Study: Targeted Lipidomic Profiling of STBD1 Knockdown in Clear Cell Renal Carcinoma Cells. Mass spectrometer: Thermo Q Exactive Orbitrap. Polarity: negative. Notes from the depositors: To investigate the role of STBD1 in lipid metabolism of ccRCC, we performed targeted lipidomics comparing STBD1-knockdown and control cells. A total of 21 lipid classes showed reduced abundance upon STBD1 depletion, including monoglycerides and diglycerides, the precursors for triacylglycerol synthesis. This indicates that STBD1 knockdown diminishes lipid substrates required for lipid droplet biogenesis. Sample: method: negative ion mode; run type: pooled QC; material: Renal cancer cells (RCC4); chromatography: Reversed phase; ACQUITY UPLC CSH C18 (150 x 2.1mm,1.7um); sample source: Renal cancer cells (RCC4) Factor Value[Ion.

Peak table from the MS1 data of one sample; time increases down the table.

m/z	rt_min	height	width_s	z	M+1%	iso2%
477.933	0.42	4.7e4	22	1	45	-
304.899	0.42	3.3e4	21	-	-	-
295.867	0.42	3.0e4	19	-	-	-
349.805	0.42	2.6e4	22	-	-	-
375.829	0.42	2.4e4	19	-	-	-
470.900	0.42	2.3e4	10	-	-	-
262.775	0.42	2.1e4	10	-	-	-
316.779	0.42	2.0e4	22	-	-	-
295.737	0.42	1.9e4	13	-	-	-
229.861	0.44	7.0e4	22	-	-	-
578.858	0.44	3.7e4	19	-	-	-
327.851	0.44	2.4e4	11	-	-	-
333.840	0.44	2.3e4	13	-	-	-
419.743	0.44	2.2e4	19	-	-	-
363.767	0.44	2.1e4	21	-	-	-
371.834	0.44	2.1e4	16	-	-	-
421.740	0.44	2.0e4	22	-	-	-
297.782	0.47	1.6e5	17	1	24	-
325.724	0.47	1.4e5	19	1	29	-
467.904	0.47	1.3e5	21	1	36	-
517.801	0.47	1.2e5	17	-	-	-
453.852	0.47	1.2e5	22	1	29	-
219.832	0.47	1.0e5	24	-	-	-
298.790	0.47	9.5e4	19	-	-	-
284.782	0.47	6.5e4	19	-	-	-
277.875	0.47	6.5e4	24	-	-	-
267.787	0.47	4.7e4	19	-	-	-
365.764	0.47	4.2e4	22	-	-	-
577.858	0.47	3.5e4	21	-	-	-
515.806	0.47	3.4e4	14	-	-	-
592.911	0.47	3.2e4	17	-	-	-
328.779	0.47	3.0e4	14	-	-	-
324.894	0.47	2.9e4	19	-	-	-
357.834	0.47	2.8e4	11	-	-	-
403.824	0.47	2.7e4	21	-	-	-
230.862	0.47	2.3e4	13	-	-	-
448.819	0.47	2.2e4	21	-	-	-
285.789	0.47	2.2e4	10	-	-	-
261.851	0.47	2.0e4	14	-	-	-
294.179	0.47	1.8e4	24	-	-	-
358.826	0.50	2.0e5	19	1	36	14
303.899	0.50	1.4e5	21	-	-	-
385.886	0.50	1.4e5	17	1	36	-
243.913	0.50	1.3e5	22	1	24	-
402.881	0.50	1.1e5	19	1	22	-
441.829	0.50	9.9e4	21	-	-	-
216.846	0.50	8.7e4	21	-	-	-
518.802	0.50	8.5e4	17	-	-	-
202.863	0.50	8.3e4	21	-	-	-
298.894	0.50	8.2e4	25	-	-	-
342.831	0.50	8.0e4	21	1	35	-
302.783	0.50	7.3e4	19	-	-	-
271.909	0.50	6.9e4	21	-	-	-
244.849	0.50	6.7e4	21	-	-	-
691.835	0.50	6.2e4	17	-	-	-
416.882	0.50	6.1e4	17	-	-	-
426.813	0.50	5.2e4	19	-	-	-
393.795	0.50	5.1e4	19	1	38	-
203.857	0.50	4.8e4	21	-	-	-
399.886	0.50	4.5e4	16	-	-	-
221.830	0.50	4.1e4	21	-	-	-
240.911	0.50	4.1e4	16	-	-	-
356.832	0.50	3.6e4	19	-	-	-
487.773	0.50	3.6e4	21	-	-	-
361.805	0.50	3.4e4	13	-	-	-
220.833	0.50	3.1e4	21	-	-	-
285.780	0.50	3.0e4	14	-	-	-
463.881	0.50	2.6e4	22	1	49	-
556.858	0.50	2.6e4	16	-	-	-
211.097	0.50	2.6e4	21	-	-	-
227.129	0.50	2.6e4	40	-	-	-
302.775	0.50	2.4e4	17	-	-	-
510.868	0.50	2.4e4	14	-	-	-
323.729	0.50	2.0e4	17	-	-	-
295.228	0.50	1.9e4	30	-	-	-
226.859	0.50	1.8e4	21	-	-	-
343.852	0.50	1.7e4	22	-	-	-
342.939	0.52	4.8e4	19	-	-	-
383.892	0.52	2.7e4	16	-	-	-
288.934	0.52	2.3e4	22	-	-	-
330.996	0.52	1.9e4	19	-	-	-
267.197	0.52	1.5e4	27	-	-	-
465.909	0.55	3.8e4	22	-	-	-
283.781	0.58	1.8e5	19	-	-	-
327.721	0.58	8.3e4	22	-	-	-
201.855	0.58	4.0e4	10	-	-	-
281.787	0.58	4.0e4	19	-	-	-
301.956	0.58	3.1e4	22	-	-	-
240.890	0.58	2.5e4	19	-	-	-
299.770	0.58	1.5e4	13	-	-	-
213.149	0.58	1.5e4	32	-	-	-
228.853	0.60	1.4e5	22	-	-	-
202.849	0.60	4.6e4	19	-	-	-
374.894	0.60	4.2e4	22	-	-	-
489.771	0.60	3.7e4	19	-	-	-
279.872	0.60	3.4e4	21	-	-	-
203.863	0.60	3.4e4	8	-	-	-
442.881	0.60	3.1e4	10	-	-	-
519.801	0.60	3.0e4	17	-	-	-
299.790	0.60	2.6e4	19	-	-	-
338.761	0.60	2.4e4	14	-	-	-
215.817	0.60	2.3e4	24	-	-	-
442.829	0.60	2.2e4	16	-	-	-
565.835	0.63	7.3e4	19	-	-	-
400.939	0.63	6.2e4	13	-	-	-
692.835	0.63	5.8e4	17	-	-	-
284.789	0.63	5.6e4	21	-	-	-
306.907	0.63	3.9e4	19	-	-	-
365.800	0.63	3.7e4	21	-	-	-
200.846	0.63	3.6e4	6	-	-	-
256.874	0.63	3.3e4	22	-	-	-
522.905	0.63	3.3e4	14	-	-	-
217.844	0.63	2.6e4	21	-	-	-
258.895	0.63	2.4e4	14	-	-	-
315.254	0.63	2.4e4	10	-	-	-
408.928	0.63	2.3e4	21	-	-	-
427.814	0.63	2.1e4	14	-	-	-
500.744	0.63	1.9e4	13	-	-	-
260.899	0.66	1.1e5	22	-	-	-
591.910	0.66	6.6e4	21	-	-	-
313.837	0.66	5.8e4	21	-	-	-
213.819	0.66	4.4e4	16	-	-	-
302.807	0.66	2.9e4	21	-	-	-
223.803	0.68	2.6e4	10	-	-	-
323.811	0.71	1.6e5	6	-	-	-
258.146	0.76	1.8e5	4	-	-	-
231.931	0.76	1.0e5	11	-	-	-
350.072	0.78	1.6e5	4	-	-	-
387.115	0.78	1.4e5	6	-	-	-
234.956	0.78	1.0e5	4	-	-	-
247.063	0.81	1.9e5	6	-	-	-
214.033	0.81	1.9e5	6	-	-	-
217.052	0.81	1.9e5	5	-	-	-
243.171	0.81	1.8e5	5	-	-	-
655.124	0.81	1.6e5	5	-	-	-
289.102	0.81	1.4e5	8	-	-	-
216.068	0.81	7.3e4	6	-	-	-
242.047	0.83	1.9e5	5	-	-	-
244.968	0.83	1.6e5	6	-	-	-
241.974	0.83	1.0e5	6	-	-	-
267.992	0.83	1.0e5	6	-	-	-
688.834	0.83	8.2e4	6	-	-	-
265.976	0.83	6.9e4	5	-	-	-
251.989	0.83	6.8e4	6	-	-	-
310.925	0.83	5.6e4	18	-	-	-
264.028	0.83	3.6e4	5	-	-	-
484.871	0.86	1.4e5	15	-	-	-
552.859	0.86	1.2e5	6	-	-	-
416.884	0.86	1.2e5	13	-	-	-
620.846	0.86	1.2e5	6	-	-	-
348.897	0.86	9.7e4	19	-	-	-
286.963	0.86	9.3e4	8	-	-	-
225.957	0.86	6.1e4	6	-	-	-
310.164	0.86	4.0e4	5	-	-	-
840.783	0.86	3.3e4	5	-	-	-
374.266	0.86	2.3e4	6	-	-	-
486.870	0.86	1.7e4	8	-	-	-
259.113	0.89	4.6e4	8	-	-	-
720.783	0.89	4.5e4	13	-	-	-
872.730	0.92	2.5e4	7	-	-	-
321.128	0.94	1.2e5	5	-	-	-
223.028	0.94	1.2e5	13	-	-	-
342.102	0.94	4.7e4	5	-	-	-
339.145	0.94	3.7e4	7	-	-	-
299.044	0.94	3.7e4	8	-	-	-
213.113	0.94	2.8e4	13	-	-	-
668.768	0.94	2.8e4	6	-	-	-
369.229	0.94	2.6e4	7	-	-	-
297.047	0.97	2.0e5	6	-	-	-
511.215	0.97	1.6e5	6	1	29	-
571.222	0.97	1.6e5	6	-	-	-
500.845	0.97	1.2e5	8	-	-	-
311.202	0.97	1.1e5	8	-	-	-
410.222	0.97	1.1e5	6	-	-	-
253.145	0.97	1.1e5	6	-	-	-
209.154	0.97	1.0e5	7	-	-	-
270.208	0.97	1.0e5	6	-	-	-
513.194	0.97	9.4e4	7	-	-	-
243.160	0.97	8.8e4	10	-	-	-
568.833	0.97	8.8e4	13	-	-	-
229.144	0.97	8.6e4	6	-	-	-
227.129	0.97	8.0e4	11	-	-	-
242.937	0.97	7.8e4	10	-	-	-
532.234	0.97	7.6e4	6	-	-	-
353.234	0.97	7.3e4	8	-	-	-
377.234	0.97	7.3e4	10	-	-	-
329.234	0.97	7.3e4	8	-	-	-
280.909	0.97	7.2e4	13	-	-	-
285.207	0.97	6.4e4	10	-	-	-
299.027	0.97	6.1e4	10	-	-	-
584.807	0.97	6.0e4	10	-	-	-
375.218	0.97	5.8e4	6	-	-	-
322.894	0.97	5.8e4	8	-	-	-
351.218	0.97	5.7e4	8	-	-	-
364.870	0.97	5.7e4	8	-	-	-
241.145	0.97	5.7e4	8	-	-	-
325.218	0.97	5.2e4	8	-	-	-
432.858	0.97	5.1e4	11	-	-	-
516.819	0.97	4.5e4	11	-	-	-
490.816	0.97	4.4e4	6	-	-	-
406.855	0.97	4.4e4	6	-	-	-
558.803	0.97	4.1e4	6	-	-	-
298.047	0.97	4.1e4	8	-	-	-
299.187	0.97	4.0e4	8	-	-	-
295.155	0.97	3.9e4	8	-	-	-
267.161	0.97	3.9e4	10	-	-	-
510.219	0.97	3.8e4	6	-	-	-
400.214	0.97	3.8e4	6	-	-	-
355.158	0.97	3.7e4	11	-	-	-
642.765	0.97	3.7e4	8	-	-	-
359.223	0.97	3.6e4	10	-	-	-
423.275	0.97	3.2e4	8	-	-	-
209.118	0.97	3.1e4	13	-	-	-
271.192	0.97	3.1e4	43	-	-	-
221.082	0.97	3.1e4	11	-	-	-
736.757	0.97	3.1e4	10	-	-	-
393.229	0.97	3.0e4	11	-	-	-
255.160	0.97	2.9e4	10	-	-	-
323.223	0.97	2.9e4	8	-	-	-
355.250	0.97	2.9e4	10	-	-	-
269.140	0.97	2.5e4	11	-	-	-
209.082	0.97	2.3e4	13	-	-	-
225.149	0.97	2.3e4	13	-	-	-
614.825	0.97	2.3e4	15	-	-	-
224.028	0.97	1.6e4	6	-	-	-
462.875	0.97	1.4e4	16	-	-	-
496.120	1.00	1.9e5	8	1	36	-
834.392	1.00	1.6e5	7	-	-	-
570.121	1.00	1.4e5	7	-	-	-
395.244	1.00	1.3e5	7	-	-	-
308.190	1.00	1.2e5	7	-	-	-
475.197	1.00	9.6e4	7	-	-	-
960.301	1.00	9.5e4	7	1	79	-
903.376	1.00	9.4e4	7	1	49	-
473.283	1.00	9.1e4	10	1	29	-
352.216	1.00	9.0e4	7	-	-	-
511.128	1.00	8.9e4	10	1	25	-
313.239	1.00	8.8e4	11	-	-	-
512.115	1.00	7.7e4	8	-	-	-
529.118	1.00	7.7e4	8	-	-	-
892.314	1.00	7.6e4	7	-	-	-
339.218	1.00	7.6e4	5	-	-	-
626.107	1.00	6.5e4	8	1	33	-
548.091	1.00	6.5e4	8	-	-	-
223.134	1.00	6.2e4	8	-	-	-
692.123	1.00	5.7e4	6	-	-	-
405.266	1.00	4.9e4	8	-	-	-
412.865	1.00	4.8e4	10	-	-	-
355.089	1.00	4.7e4	6	-	-	-
474.842	1.00	4.5e4	8	-	-	-
238.932	1.00	4.3e4	11	-	-	-
327.218	1.00	4.2e4	10	-	-	-
448.308	1.00	4.0e4	10	-	-	-
325.202	1.00	3.7e4	10	-	-	-
383.983	1.00	3.6e4	6	-	-	-
287.223	1.00	3.6e4	8	-	-	-
338.867	1.00	3.5e4	6	-	-	-
394.892	1.00	3.5e4	8	-	-	-
328.904	1.00	3.2e4	8	-	-	-
335.223	1.00	3.2e4	7	-	-	-
471.926	1.00	2.9e4	5	-	-	-
333.208	1.00	2.8e4	8	-	-	-
403.938	1.00	2.8e4	6	-	-	-
343.213	1.00	2.8e4	8	-	-	-
344.878	1.00	2.7e4	11	-	-	-
539.913	1.00	2.4e4	8	-	-	-
428.839	1.00	2.4e4	10	-	-	-
335.951	1.00	2.3e4	8	-	-	-
339.183	1.00	2.2e4	10	-	-	-
279.160	1.00	2.2e4	7	-	-	-
546.839	1.00	2.2e4	10	-	-	-
213.149	1.00	2.2e4	21	-	-	-
297.171	1.00	2.1e4	18	-	-	-
555.887	1.00	2.1e4	6	-	-	-
530.864	1.00	2.1e4	16	-	-	-
207.139	1.00	2.1e4	15	-	-	-
598.850	1.00	1.8e4	15	-	-	-
255.197	1.00	1.8e4	15	-	-	-
511.109	1.00	1.6e4	8	-	-	-
378.912	1.00	1.5e4	13	-	-	-
220.147	1.02	1.9e5	6	-	-	-
361.164	1.02	1.7e5	6	-	-	-
342.863	1.02	1.7e5	11	1	19	-
297.153	1.02	1.4e5	6	-	-	-
333.136	1.02	1.4e5	6	-	-	-
416.211	1.02	1.1e5	5	-	-	-
311.223	1.02	7.0e4	13	-	-	-
257.176	1.02	6.3e4	11	-	-	-
211.134	1.02	4.3e4	11	-	-	-
242.943	1.02	3.8e4	10	-	-	-
315.254	1.02	3.1e4	31	-	-	-
407.280	1.02	2.9e4	8	-	-	-
642.082	1.02	2.6e4	8	-	-	-
340.868	1.02	2.4e4	10	-	-	-
357.014	1.02	2.2e4	8	-	-	-
215.165	1.02	2.0e4	31	-	-	-
398.887	1.02	1.9e4	13	-	-	-
212.911	1.05	6.9e4	34	-	-	-
239.815	1.05	6.8e4	10	-	-	-
545.162	1.05	6.5e4	6	-	-	-
669.066	1.05	4.6e4	13	-	-	-
422.160	1.05	4.1e4	6	-	-	-
314.868	1.05	4.1e4	10	-	-	-
439.355	1.05	3.2e4	8	-	-	-
236.820	1.05	2.1e4	11	-	-	-
269.176	1.05	1.4e4	18	-	-	-
222.841	1.08	1.9e5	28	-	-	-
338.946	1.08	7.8e4	29	-	-	-
294.951	1.08	5.6e4	29	-	-	-
223.841	1.08	4.1e4	28	-	-	-
239.067	1.08	3.9e4	6	-	-	-
490.166	1.08	3.8e4	5	-	-	-
240.813	1.08	3.5e4	15	-	-	-
259.927	1.08	3.0e4	18	-	-	-
210.077	1.08	2.6e4	16	-	-	-
220.846	1.08	2.6e4	26	-	-	-
387.239	1.08	1.5e4	27	-	-	-
216.854	1.10	6.1e4	29	-	-	-
421.227	1.10	4.1e4	16	-	-	-
301.956	1.10	3.7e4	27	-	-	-
327.889	1.10	2.4e4	21	-	-	-
274.896	1.10	2.2e4	21	-	-	-
311.169	1.13	1.6e5	10	1	16	-
215.868	1.13	8.9e4	6	-	-	-
202.857	1.13	8.1e4	27	-	-	-
217.865	1.13	6.7e4	6	-	-	-
664.066	1.13	6.5e4	13	1	30	-
239.949	1.13	4.5e4	5	-	-	-
303.899	1.13	4.0e4	24	-	-	-
225.897	1.13	3.2e4	8	-	-	-
234.820	1.13	2.6e4	31	-	-	-
1648.650	1.13	2.3e4	8	-	-	-
271.909	1.13	1.4e4	5	-	-	-
215.846	1.16	7.7e4	26	-	-	-
394.297	1.16	4.4e4	6	1	24	-
353.201	1.16	4.1e4	10	-	-	-
243.914	1.16	3.1e4	29	-	-	-
413.005	1.16	2.4e4	6	-	-	-
328.811	1.16	2.3e4	27	-	-	-
571.979	1.16	2.0e4	6	-	-	-
216.846	1.16	1.8e4	26	-	-	-
208.098	1.18	9.8e4	8	-	-	-
555.273	1.18	9.7e4	10	1	26	-
201.849	1.18	5.1e4	26	1	17	24
260.899	1.18	2.9e4	29	-	-	-
397.227	1.18	2.3e4	8	-	-	-
300.785	1.18	2.3e4	23	-	-	-
417.229	1.18	2.2e4	8	-	-	-
217.854	1.18	2.0e4	14	-	-	-
622.252	1.18	1.8e4	6	-	-	-
293.870	1.18	1.5e4	26	-	-	-
200.852	1.21	1.9e5	24	-	-	-
417.876	1.21	1.0e5	19	1	32	15
242.906	1.21	8.9e4	26	-	-	-
326.889	1.21	7.3e4	32	-	-	-
256.906	1.21	4.5e4	28	1	16	-
312.837	1.21	4.1e4	31	1	35	-
228.854	1.21	3.1e4	29	-	-	-
287.904	1.21	2.3e4	35	1	22	-
206.950	1.21	2.3e4	14	-	-	-
300.777	1.21	2.2e4	18	-	-	-
244.953	1.21	1.7e4	35	-	-	-
317.212	1.21	1.5e4	8	-	-	-
247.983	1.21	1.4e4	13	-	-	-
498.263	1.24	1.6e5	8	1	31	7
259.901	1.24	1.0e5	26	1	8	-
299.777	1.24	6.0e4	21	-	-	-
257.049	1.24	5.9e4	6	-	-	-
277.145	1.24	4.0e4	6	-	-	-
256.192	1.24	3.3e4	8	-	-	-
298.894	1.24	2.9e4	23	-	-	-
505.996	1.24	1.8e4	6	-	-	-
526.258	1.26	1.1e5	8	1	30	-
248.986	1.26	2.6e4	11	-	-	-
400.939	1.26	2.2e4	35	1	34	-
213.819	1.26	2.2e4	35	-	-	-
233.155	1.29	5.5e4	8	1	19	-
243.906	1.29	2.5e4	21	-	-	-
316.700	1.29	2.1e4	29	-	-	-
343.228	1.32	3.4e4	10	1	31	-
512.300	1.32	2.9e4	11	1	29	-
612.331	1.34	2.7e4	13	1	44	-
319.228	1.34	2.0e4	15	-	-	-
295.228	1.34	1.8e4	19	-	-	-
538.316	1.37	4.7e4	11	1	32	-
571.290	1.37	2.3e4	12	-	-	-
202.982	1.37	1.8e4	32	-	-	-
487.023	1.37	1.7e4	7	-	-	-
521.992	1.40	1.1e5	8	1	48	49
532.020	1.40	4.7e4	8	1	45	-
588.332	1.40	4.2e4	10	1	32	-
334.167	1.40	1.7e4	7	-	-	-
635.969	1.40	1.6e4	7	-	-	-
515.957	1.40	1.5e4	5	-	-	-
552.274	1.43	1.5e5	8	1	32	6
597.306	1.43	7.4e4	11	1	29	-
511.963	1.43	5.8e4	8	1	32	78
522.284	1.43	5.3e4	13	1	32	-
564.331	1.43	5.1e4	10	1	29	-
337.206	1.43	3.9e4	8	-	-	-
